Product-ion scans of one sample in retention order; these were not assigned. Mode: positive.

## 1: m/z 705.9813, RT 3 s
{84.9604, 512}; {582.0127, 852}; {602.0233, 3489}; {603.0286, 1581}; {622.0220, 1025}; {644.0101, 10000}; {645.0093, 2561}; {685.9838, 1055}; {705.9787, 6406}

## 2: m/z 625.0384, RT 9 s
{393.9721, 219}; {455.9879, 215}; {475.9945, 276}; {477.9901, 446}; {540.0065, 1128}; {558.0171, 364}; {622.0287, 10000}; {623.0321, 1858}

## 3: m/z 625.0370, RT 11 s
{393.9717, 254}; {475.9940, 235}; {477.9893, 411}; {540.0059, 1124}; {558.0168, 359}; {622.0284, 10000}; {623.0311, 1896}

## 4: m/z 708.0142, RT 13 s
{72.0815, 4839}; {89.1077, 10000}; {90.1099, 670}; {226.9513, 737}; {242.9261, 762}; {288.9199, 903}; {582.0159, 917}; {602.0225, 2678}; {690.0052, 643}; {708.0141, 623}

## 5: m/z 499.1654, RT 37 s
{137.0457, 575}; {159.0278, 10000}; {160.0295, 891}; {174.0381, 399}; {231.0848, 1008}; {291.0701, 3179}; {292.0748, 571}; {293.0572, 306}; {316.9868, 272}

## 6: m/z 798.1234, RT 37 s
{137.0471, 325}; {160.0755, 10000}; {161.0787, 1163}; {177.1023, 1571}; {622.0300, 1639}; {623.0342, 224}

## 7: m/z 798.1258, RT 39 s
{137.0459, 283}; {160.0754, 10000}; {161.0785, 802}; {177.1024, 1484}; {291.0696, 225}; {622.0255, 1487}; {623.0305, 337}

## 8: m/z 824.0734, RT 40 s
{159.0299, 378}; {201.0719, 603}; {203.0532, 10000}; {203.1389, 486}; {204.0574, 1133}; {291.0730, 576}; {622.0300, 349}; {644.0117, 4268}; {645.0103, 662}

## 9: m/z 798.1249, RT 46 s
{160.0758, 10000}; {161.0787, 1009}; {177.1027, 1669}; {178.1041, 245}; {622.0273, 1558}; {623.0326, 281}

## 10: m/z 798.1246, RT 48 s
{160.0755, 10000}; {161.0788, 1083}; {177.1027, 1722}; {622.0323, 1328}

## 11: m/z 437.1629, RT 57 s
{229.0327, 1117}; {231.0383, 738}; {275.1060, 1138}; {437.1643, 10000}

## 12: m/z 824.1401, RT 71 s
{160.0753, 623}; {174.0914, 2566}; {186.0909, 9746}; {187.0930, 1438}; {203.0525, 4734}; {203.1173, 10000}; {204.1234, 2034}; {622.0276, 1827}; {644.0133, 2834}; {645.0159, 562}

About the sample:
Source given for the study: food metagenome
MS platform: maXis
Preparation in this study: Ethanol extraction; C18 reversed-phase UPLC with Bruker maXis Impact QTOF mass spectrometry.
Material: food
Method: C18 RP-UPLC, Bruker maXis Impact QTOF
Extract: ethanol
Study: ONR - Human Diet - QTOF
